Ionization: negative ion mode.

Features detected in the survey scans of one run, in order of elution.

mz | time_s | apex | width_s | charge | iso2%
135.893 | 1054 | 2.1e1 | 6 | - | -
637.154 | 1054 | 1.6e1 | 4 | - | -
754.450 | 1054 | 1.0e1 | 4 | - | -
671.495 | 1055 | 4.2e1 | 5 | - | -
197.849 | 1055 | 5.9e0 | 5 | - | -
466.336 | 1055 | 3.5e1 | 4 | - | -
125.930 | 1055 | 2.6e1 | 6 | - | -
225.800 | 1056 | 3.7e1 | 6 | - | -
205.869 | 1056 | 2.5e1 | 6 | - | -
705.511 | 1057 | 1.5e1 | 5 | - | -
888.658 | 1057 | 1.3e1 | 5 | - | -
132.926 | 1057 | 1.3e1 | 6 | - | -
485.284 | 1057 | 4.5e1 | 15 | 1 | -
713.508 | 1058 | 2.3e1 | 9 | - | -
437.333 | 1058 | 1.9e1 | 2 | - | -
573.441 | 1058 | 1.8e1 | 6 | - | -
102.935 | 1058 | 1.1e1 | 6 | - | -
136.863 | 1059 | 2.2e1 | 5 | - | -
406.274 | 1059 | 3.9e1 | 2 | - | -
572.429 | 1059 | 3.0e1 | 12 | - | -
925.245 | 1059 | 2.5e1 | 4 | - | -
752.511 | 1059 | 1.0e1 | 3 | - | -
395.250 | 1059 | 1.0e1 | 5 | - | -
723.572 | 1060 | 2.0e1 | 4 | - | -
673.551 | 1060 | 9.1e0 | 3 | - | -
407.263 | 1060 | 1.6e1 | 10 | - | -
736.448 | 1060 | 8.1e0 | 6 | - | -
495.351 | 1061 | 1.2e1 | 3 | - | -
696.529 | 1061 | 1.3e1 | 5 | - | -
763.583 | 1062 | 2.3e1 | 6 | - | -
797.420 | 1062 | 2.2e1 | 5 | - | -
805.608 | 1062 | 2.2e1 | 6 | - | -
725.509 | 1062 | 1.0e1 | 4 | - | -
139.946 | 1062 | 9.1e0 | 8 | - | -
796.420 | 1062 | 7.1e0 | 4 | - | -
682.515 | 1063 | 3.3e1 | 6 | - | -
647.539 | 1063 | 2.5e1 | 7 | - | -
709.536 | 1064 | 2.4e1 | 4 | - | -
682.499 | 1064 | 2.7e1 | 8 | - | -
719.577 | 1064 | 1.7e1 | 5 | - | -
668.509 | 1064 | 1.1e1 | 5 | - | -
102.959 | 1064 | 6.1e0 | 5 | - | -
406.268 | 1065 | 3.5e1 | 7 | - | -
685.507 | 1065 | 2.1e1 | 4 | - | -
573.425 | 1065 | 1.4e1 | 6 | - | -
739.577 | 1065 | 9.1e0 | 3 | - | -
466.344 | 1065 | 2.2e1 | 3 | - | -
101.932 | 1066 | 4.2e1 | 6 | - | -
755.587 | 1066 | 3.8e1 | 6 | - | -
667.506 | 1066 | 1.6e1 | 5 | - | -
132.923 | 1066 | 1.3e1 | 4 | - | -
118.904 | 1067 | 1.8e1 | 6 | - | -
695.538 | 1067 | 3.4e1 | 6 | - | -
198.832 | 1067 | 1.7e1 | 3 | - | -
200.812 | 1072 | 3.4e1 | 2 | - | -
243.809 | 1073 | 4.4e1 | 5 | - | -
143.867 | 1073 | 3.9e1 | 5 | - | -
235.776 | 1073 | 2.6e1 | 2 | - | -
530.583 | 1073 | 2.5e1 | 2 | - | -
181.839 | 1073 | 2.1e1 | 3 | - | -
157.864 | 1074 | 3.7e1 | 5 | - | -
170.874 | 1074 | 4.5e1 | 5 | - | -
124.889 | 1074 | 2.1e1 | 4 | - | -
513.670 | 1075 | 3.1e1 | 5 | - | -
242.807 | 1075 | 1.8e1 | 4 | - | -
208.837 | 1075 | 3.8e1 | 6 | - | -
138.904 | 1075 | 3.0e1 | 12 | - | -
138.871 | 1075 | 2.4e1 | 5 | - | -
379.787 | 1076 | 3.6e1 | 3 | - | -
794.536 | 1076 | 2.1e1 | 4 | - | -
165.842 | 1076 | 2.0e1 | 5 | - | -
639.604 | 1076 | 1.8e1 | 5 | - | -
605.677 | 1076 | 4.3e1 | 6 | - | -
533.700 | 1076 | 4.2e1 | 8 | - | -
172.868 | 1076 | 3.4e1 | 5 | - | -
122.893 | 1076 | 3.0e1 | 3 | - | -
761.579 | 1077 | 4.3e1 | 4 | - | -
208.844 | 1077 | 3.3e1 | 6 | - | -
515.685 | 1077 | 3.2e1 | 10 | - | -
689.622 | 1077 | 2.2e1 | 7 | - | -
765.544 | 1077 | 1.8e1 | 5 | - | -
671.639 | 1077 | 3.7e1 | 4 | - | -
788.548 | 1077 | 3.1e1 | 3 | - | -
527.686 | 1077 | 3.1e1 | 4 | - | -
679.624 | 1077 | 2.8e1 | 6 | - | -
465.778 | 1077 | 2.5e1 | 8 | - | -
245.804 | 1077 | 1.9e1 | 6 | - | -
259.877 | 1077 | 1.5e1 | 6 | - | -
252.833 | 1078 | 3.4e1 | 5 | - | -
726.560 | 1078 | 2.9e1 | 3 | - | -
661.606 | 1078 | 2.6e1 | 4 | - | -
693.600 | 1078 | 2.5e1 | 6 | - | -
138.910 | 1078 | 2.4e1 | 8 | - | -
230.868 | 1078 | 2.1e1 | 6 | - | -
745.553 | 1078 | 1.8e1 | 7 | - | -
798.528 | 1078 | 1.8e1 | 5 | - | -
668.627 | 1078 | 1.5e1 | 5 | - | -
132.869 | 1078 | 1.3e1 | 7 | - | -
566.715 | 1078 | 3.9e1 | 5 | - | -
582.707 | 1078 | 3.2e1 | 5 | - | -
422.784 | 1078 | 2.1e1 | 4 | - | -
290.803 | 1078 | 2.1e1 | 3 | - | -
669.615 | 1078 | 2.0e1 | 4 | - | -
675.636 | 1078 | 2.0e1 | 7 | - | -
543.706 | 1078 | 1.9e1 | 5 | - | -
630.613 | 1078 | 1.5e1 | 5 | - | -
687.625 | 1079 | 4.1e1 | 8 | - | -
408.786 | 1079 | 3.6e1 | 4 | - | -
706.619 | 1079 | 2.4e1 | 6 | - | -
377.801 | 1079 | 2.0e1 | 4 | - | -
697.571 | 1079 | 1.8e1 | 4 | - | -
319.806 | 1079 | 1.5e1 | 4 | - | -
642.640 | 1079 | 3.7e1 | 5 | - | -
562.691 | 1079 | 3.3e1 | 7 | - | -
480.720 | 1079 | 3.3e1 | 5 | - | -
129.880 | 1079 | 2.3e1 | 9 | - | -
318.805 | 1079 | 1.9e1 | 5 | - | -
802.552 | 1079 | 1.7e1 | 4 | - | -
145.931 | 1080 | 4.4e1 | 18 | - | -
655.642 | 1080 | 2.5e1 | 5 | - | -
743.576 | 1080 | 1.7e1 | 5 | - | -
742.559 | 1080 | 1.7e1 | 3 | - | -
717.629 | 1081 | 2.2e1 | 5 | - | -
376.789 | 1081 | 2.1e1 | 3 | - | -
186.881 | 1081 | 1.4e1 | 5 | - | -
513.704 | 1081 | 1.3e1 | 3 | - | -
137.010 | 1081 | 3.9e1 | 13 | - | -
101.942 | 1081 | 2.0e1 | 7 | - | -
455.786 | 1081 | 1.9e1 | 3 | - | -
790.548 | 1081 | 1.9e1 | 5 | - | -
573.713 | 1081 | 1.3e1 | 4 | - | -
537.715 | 1082 | 3.8e1 | 7 | - | -
655.665 | 1082 | 2.0e1 | 3 | - | -
667.660 | 1082 | 1.2e1 | 4 | - | -
839.535 | 1082 | 1.1e1 | 8 | - | -
614.663 | 1082 | 9.1e0 | 5 | - | -
408.774 | 1082 | 4.0e1 | 7 | - | -
364.792 | 1082 | 3.7e1 | 6 | - | -
531.692 | 1082 | 2.5e1 | 5 | - | -
529.692 | 1082 | 1.8e1 | 3 | - | -
215.863 | 1082 | 1.7e1 | 4 | - | -
872.510 | 1082 | 1.2e1 | 6 | - | -
703.633 | 1083 | 2.0e1 | 6 | - | -
377.791 | 1083 | 1.7e1 | 6 | - | -
775.593 | 1083 | 1.4e1 | 4 | - | -
739.590 | 1083 | 1.0e1 | 3 | - | -
338.868 | 1083 | 8.2e0 | 5 | - | -
480.722 | 1084 | 2.9e1 | 4 | - | -
175.855 | 1084 | 1.6e1 | 4 | - | -
308.866 | 1084 | 1.6e1 | 4 | - | -
581.654 | 1084 | 1.4e1 | 7 | - | -
208.836 | 1084 | 9.9e0 | 3 | - | -
632.629 | 1084 | 9.1e0 | 3 | - | -
533.720 | 1084 | 2.7e1 | 4 | - | -
609.637 | 1084 | 2.7e1 | 4 | - | -
326.827 | 1084 | 1.9e1 | 5 | - | -
424.781 | 1085 | 4.1e1 | 9 | - | -
761.619 | 1085 | 1.9e1 | 5 | - | -
582.725 | 1085 | 1.4e1 | 6 | - | -
128.926 | 1085 | 9.1e0 | 4 | - | -
190.876 | 1085 | 2.0e1 | 6 | - | -
183.015 | 1085 | 1.6e1 | 8 | - | -
556.718 | 1085 | 1.2e1 | 5 | - | -
114.948 | 1085 | 7.6e0 | 4 | - | -
178.979 | 1085 | 7.1e0 | 4 | - | -
706.654 | 1085 | 6.1e0 | 4 | - | -
116.929 | 1086 | 2.6e1 | 4 | - | -
755.580 | 1086 | 1.3e1 | 5 | - | -
334.791 | 1086 | 3.8e1 | 6 | - | -
687.645 | 1086 | 2.2e1 | 5 | - | -
609.648 | 1086 | 2.2e1 | 5 | - | -
335.798 | 1086 | 2.1e1 | 3 | - | -
465.770 | 1086 | 1.8e1 | 6 | - | -
171.873 | 1086 | 1.5e1 | 5 | - | -
146.887 | 1086 | 1.4e1 | 3 | - | -
326.837 | 1086 | 7.1e0 | 3 | - | -
157.929 | 1086 | 7.1e0 | 4 | - | -
364.799 | 1087 | 3.0e1 | 7 | - | -
625.640 | 1087 | 1.2e1 | 6 | - | -
700.632 | 1087 | 1.1e1 | 4 | - | -
117.936 | 1087 | 8.5e0 | 6 | - | -
691.603 | 1087 | 8.1e0 | 3 | - | -
639.664 | 1087 | 8.1e0 | 7 | - | -
845.567 | 1087 | 5.1e0 | 2 | - | -
363.795 | 1088 | 1.3e1 | 9 | - | -
144.943 | 1088 | 8.5e0 | 6 | - | -
196.886 | 1088 | 7.0e0 | 3 | - | -
435.738 | 1088 | 1.6e1 | 4 | - | -
134.986 | 1088 | 7.1e0 | 3 | - | -
116.928 | 1089 | 2.1e1 | 14 | - | -
297.823 | 1089 | 1.8e1 | 5 | - | -
380.798 | 1089 | 1.5e1 | 2 | - | -
718.646 | 1089 | 7.7e0 | 5 | - | -
145.874 | 1089 | 6.1e0 | 5 | - | -
336.857 | 1089 | 2.5e1 | 5 | - | -
701.650 | 1089 | 1.1e1 | 3 | - | -
115.916 | 1089 | 7.1e0 | 3 | - | -
264.870 | 1090 | 1.7e1 | 5 | - | -
769.569 | 1090 | 7.1e0 | 7 | - | -
248.818 | 1090 | 5.1e0 | 4 | - | -
688.633 | 1090 | 5.1e0 | 5 | - | -
152.892 | 1090 | 2.5e1 | 6 | - | -
134.990 | 1090 | 7.1e0 | 4 | - | -
218.871 | 1091 | 4.2e1 | 5 | - | -
103.922 | 1091 | 2.8e1 | 7 | - | -
568.721 | 1091 | 1.4e1 | 3 | - | -
687.629 | 1091 | 1.8e1 | 3 | - | -
162.894 | 1091 | 1.7e1 | 6 | - | -
186.881 | 1091 | 1.5e1 | 4 | - | -
150.912 | 1091 | 1.3e1 | 7 | - | -
697.610 | 1091 | 6.1e0 | 4 | - | -
533.719 | 1092 | 1.2e1 | 5 | - | -
506.699 | 1092 | 8.6e0 | 3 | - | -
479.734 | 1092 | 6.1e0 | 5 | - | -
496.719 | 1093 | 1.5e1 | 3 | - | -
707.619 | 1093 | 6.1e0 | 4 | - | -
287.813 | 1093 | 6.1e0 | 4 | - | -
183.012 | 1094 | 1.6e1 | 6 | - | -
774.601 | 1094 | 6.0e0 | 4 | - | -
514.762 | 1094 | 3.0e0 | 4 | - | -
605.665 | 1094 | 1.3e1 | 4 | - | -
342.808 | 1094 | 9.1e0 | 3 | - | -
164.895 | 1094 | 6.1e0 | 4 | - | -
156.903 | 1094 | 6.1e0 | 5 | - | -
129.880 | 1095 | 1.3e1 | 10 | - | -
538.705 | 1095 | 9.2e0 | 5 | - | -
497.727 | 1095 | 7.1e0 | 7 | - | -
570.700 | 1095 | 3.0e1 | 8 | - | -
289.774 | 1095 | 9.1e0 | 4 | - | -
718.610 | 1095 | 8.1e0 | 5 | - | -
346.786 | 1095 | 7.8e0 | 6 | - | -
160.893 | 1096 | 1.0e1 | 4 | - | -
537.725 | 1096 | 9.1e0 | 3 | - | -
206.923 | 1096 | 9.1e0 | 5 | - | -
215.858 | 1096 | 8.1e0 | 6 | - | -
453.781 | 1096 | 2.2e1 | 12 | - | -
105.936 | 1096 | 1.3e1 | 11 | - | -
493.727 | 1096 | 6.1e0 | 5 | - | -
419.768 | 1097 | 5.1e0 | 5 | - | -
217.865 | 1097 | 3.8e1 | 3 | - | -
130.893 | 1097 | 1.1e1 | 6 | - | -
194.906 | 1097 | 8.1e0 | 3 | - | -
218.870 | 1098 | 3.4e1 | 10 | - | -
334.788 | 1098 | 2.0e1 | 5 | - | -
424.776 | 1098 | 1.5e1 | 4 | - | -
206.976 | 1098 | 1.2e1 | 3 | - | -
162.897 | 1098 | 1.2e1 | 5 | - | -
178.976 | 1098 | 9.8e0 | 6 | - | -
654.671 | 1098 | 9.1e0 | 4 | - | -
175.865 | 1098 | 7.1e0 | 3 | - | -
394.748 | 1098 | 6.1e0 | 4 | - | -
637.630 | 1099 | 5.1e0 | 4 | - | -
615.714 | 1099 | 1.1e1 | 4 | - | -
156.889 | 1099 | 6.1e0 | 5 | - | -
387.800 | 1100 | 9.1e0 | 5 | - | -
159.891 | 1100 | 5.3e0 | 5 | - | -
115.917 | 1100 | 5.1e0 | 4 | - | -
710.616 | 1101 | 6.1e0 | 5 | - | -
461.785 | 1101 | 5.1e0 | 5 | - | -
554.720 | 1101 | 7.1e0 | 3 | - | -
305.864 | 1102 | 9.1e0 | 3 | - | -
375.801 | 1102 | 7.1e0 | 4 | - | -
173.871 | 1103 | 4.4e1 | 13 | - | -
262.857 | 1103 | 3.0e1 | 3 | - | -
525.701 | 1103 | 1.6e1 | 9 | - | -
118.994 | 1103 | 1.2e1 | 4 | - | -
162.891 | 1103 | 1.2e1 | 4 | - | -
134.866 | 1103 | 8.1e0 | 7 | - | -
689.615 | 1103 | 4.1e0 | 3 | - | -
164.896 | 1104 | 1.1e1 | 5 | - | -
134.987 | 1104 | 7.1e0 | 3 | - | -
512.751 | 1104 | 4.1e0 | 4 | - | -
144.893 | 1104 | 3.0e0 | 3 | - | -
570.714 | 1104 | 1.6e1 | 5 | - | -
156.897 | 1104 | 1.0e1 | 6 | - | -
568.694 | 1104 | 6.1e0 | 6 | - | -
128.930 | 1104 | 5.1e0 | 4 | - | -
558.720 | 1104 | 4.1e0 | 5 | - | -
183.016 | 1105 | 1.7e1 | 5 | - | -
469.791 | 1105 | 1.5e1 | 4 | - | -
152.895 | 1105 | 1.4e1 | 5 | - | -
136.913 | 1105 | 6.1e0 | 4 | - | -
398.760 | 1105 | 4.1e0 | 4 | - | -
217.859 | 1105 | 3.1e1 | 8 | - | -
615.690 | 1105 | 1.1e1 | 5 | - | -
355.785 | 1105 | 2.0e0 | 4 | - | -
541.722 | 1106 | 1.0e1 | 4 | - | -
183.013 | 1106 | 9.1e0 | 6 | - | -
300.882 | 1106 | 7.1e0 | 4 | - | -
171.882 | 1106 | 4.1e0 | 6 | - | -
129.942 | 1106 | 4.1e0 | 5 | - | -
220.829 | 1106 | 3.0e0 | 4 | - | -
100.934 | 1106 | 9.0e0 | 9 | - | -
134.874 | 1106 | 7.6e0 | 4 | - | -
206.914 | 1106 | 3.0e0 | 4 | - | -
618.661 | 1106 | 3.0e0 | 3 | - | -
319.803 | 1107 | 8.1e0 | 6 | - | -
186.881 | 1107 | 5.1e0 | 5 | - | -
675.650 | 1107 | 2.0e0 | 7 | - | -
178.975 | 1107 | 9.8e0 | 5 | - | -
159.890 | 1107 | 6.0e0 | 4 | - | -
159.896 | 1108 | 1.2e1 | 5 | - | -
499.741 | 1108 | 9.1e0 | 5 | - | -
128.928 | 1108 | 5.1e0 | 8 | - | -
295.828 | 1108 | 5.1e0 | 6 | - | -
480.789 | 1108 | 3.0e0 | 5 | - | -
574.712 | 1108 | 4.1e0 | 4 | - | -
449.734 | 1108 | 3.0e0 | 4 | - | -
261.879 | 1109 | 8.6e0 | 7 | - | -
362.793 | 1109 | 6.1e0 | 4 | - | -
164.928 | 1109 | 3.0e0 | 5 | - | -
628.706 | 1109 | 2.0e0 | 4 | - | -
190.926 | 1110 | 3.9e1 | 8 | - | -
381.791 | 1110 | 6.1e0 | 3 | - | -
615.702 | 1110 | 4.1e0 | 3 | - | -
145.926 | 1110 | 1.4e1 | 4 | - | -
151.922 | 1110 | 7.1e0 | 5 | - | -
506.730 | 1110 | 6.1e0 | 3 | - | -
153.900 | 1110 | 5.1e0 | 3 | - | -
657.685 | 1110 | 3.0e0 | 4 | - | -
157.930 | 1111 | 5.1e0 | 6 | - | -
457.791 | 1111 | 4.1e0 | 4 | - | -
215.828 | 1111 | 2.5e0 | 4 | - | -
812.570 | 1111 | 2.0e0 | 4 | - | -
352.864 | 1112 | 1.5e1 | 5 | - | -
158.891 | 1112 | 7.5e0 | 3 | - | -
628.618 | 1112 | 3.0e0 | 6 | - | -
263.868 | 1112 | 3.0e1 | 8 | - | -
424.782 | 1112 | 1.2e1 | 5 | - | -
129.884 | 1112 | 9.1e0 | 4 | - | -
274.872 | 1112 | 3.0e0 | 6 | - | -
164.893 | 1113 | 7.1e0 | 6 | - | -
104.926 | 1113 | 5.1e0 | 5 | - | -
529.704 | 1113 | 4.3e0 | 5 | - | -
610.615 | 1113 | 2.0e0 | 4 | - | -
103.924 | 1113 | 1.4e1 | 5 | - | -
116.928 | 1114 | 1.8e1 | 10 | - | -
160.893 | 1114 | 1.5e1 | 5 | - | -
501.722 | 1114 | 5.1e0 | 4 | - | -
295.843 | 1114 | 4.1e0 | 3 | - | -
134.862 | 1114 | 4.1e0 | 5 | - | -
229.807 | 1114 | 2.0e0 | 4 | - | -
692.601 | 1114 | 2.0e0 | 4 | - | -
157.933 | 1114 | 5.1e0 | 3 | - | -
305.869 | 1114 | 4.1e0 | 4 | - | -
145.936 | 1115 | 1.5e1 | 8 | - | -
132.864 | 1115 | 3.0e0 | 5 | - | -
171.872 | 1116 | 5.1e0 | 3 | - | -
605.641 | 1116 | 5.1e0 | 5 | - | -
267.845 | 1116 | 4.1e0 | 4 | - | -
229.012 | 1116 | 4.1e0 | 3 | - | -
162.980 | 1116 | 1.3e1 | 7 | - | -
525.705 | 1116 | 5.1e0 | 5 | - | -
402.800 | 1116 | 2.0e0 | 5 | - | -
206.975 | 1117 | 1.8e1 | 8 | - | -
105.936 | 1117 | 9.1e0 | 10 | - | -
118.997 | 1117 | 7.1e0 | 3 | - | -
235.930 | 1117 | 4.1e0 | 4 | - | -
601.671 | 1117 | 2.0e0 | 4 | - | -
364.803 | 1117 | 8.1e0 | 4 | - | -
206.915 | 1117 | 4.1e0 | 5 | - | -
202.915 | 1117 | 3.0e0 | 6 | - | -
537.726 | 1118 | 8.1e0 | 4 | - | -
101.948 | 1118 | 4.1e0 | 4 | - | -
342.804 | 1118 | 3.0e0 | 7 | - | -
220.838 | 1118 | 3.0e0 | 3 | - | -
377.783 | 1118 | 3.0e0 | 4 | - | -
679.623 | 1118 | 3.0e0 | 3 | - | -
156.897 | 1119 | 1.4e1 | 10 | - | -
387.794 | 1119 | 5.1e0 | 4 | - | -
235.930 | 1119 | 4.1e0 | 4 | - | -
673.686 | 1119 | 3.0e0 | 4 | - | -
100.931 | 1119 | 8.1e0 | 3 | - | -
363.799 | 1119 | 7.1e0 | 4 | - | -
214.831 | 1119 | 3.0e0 | 4 | - | -
171.878 | 1120 | 3.0e0 | 4 | - | -
162.986 | 1120 | 1.4e1 | 12 | - | -
466.785 | 1120 | 2.0e0 | 4 | - | -
159.900 | 1121 | 9.1e0 | 4 | - | -
566.703 | 1121 | 4.1e0 | 3 | - | -
103.923 | 1121 | 1.1e1 | 9 | - | -
118.992 | 1121 | 8.7e0 | 5 | - | -
570.720 | 1121 | 6.1e0 | 5 | - | -
533.727 | 1121 | 4.1e0 | 6 | - | -
146.893 | 1122 | 5.1e0 | 4 | - | -
136.908 | 1122 | 6.1e0 | 4 | - | -
174.883 | 1123 | 1.4e1 | 4 | - | -
164.897 | 1123 | 1.0e1 | 5 | - | -
115.919 | 1123 | 5.1e0 | 15 | - | -
176.850 | 1123 | 5.1e0 | 4 | - | -
263.868 | 1123 | 2.0e1 | 6 | - | -
132.871 | 1123 | 6.1e0 | 8 | - | -
151.926 | 1123 | 4.1e0 | 5 | - | -
183.013 | 1124 | 1.5e1 | 6 | - | -
229.028 | 1124 | 4.1e0 | 7 | - | -
207.923 | 1124 | 3.0e0 | 4 | - | -
134.988 | 1125 | 1.1e1 | 4 | - | -
128.930 | 1125 | 7.1e0 | 5 | - | -
512.731 | 1125 | 2.0e0 | 5 | - | -
475.801 | 1125 | 3.0e0 | 4 | - | -
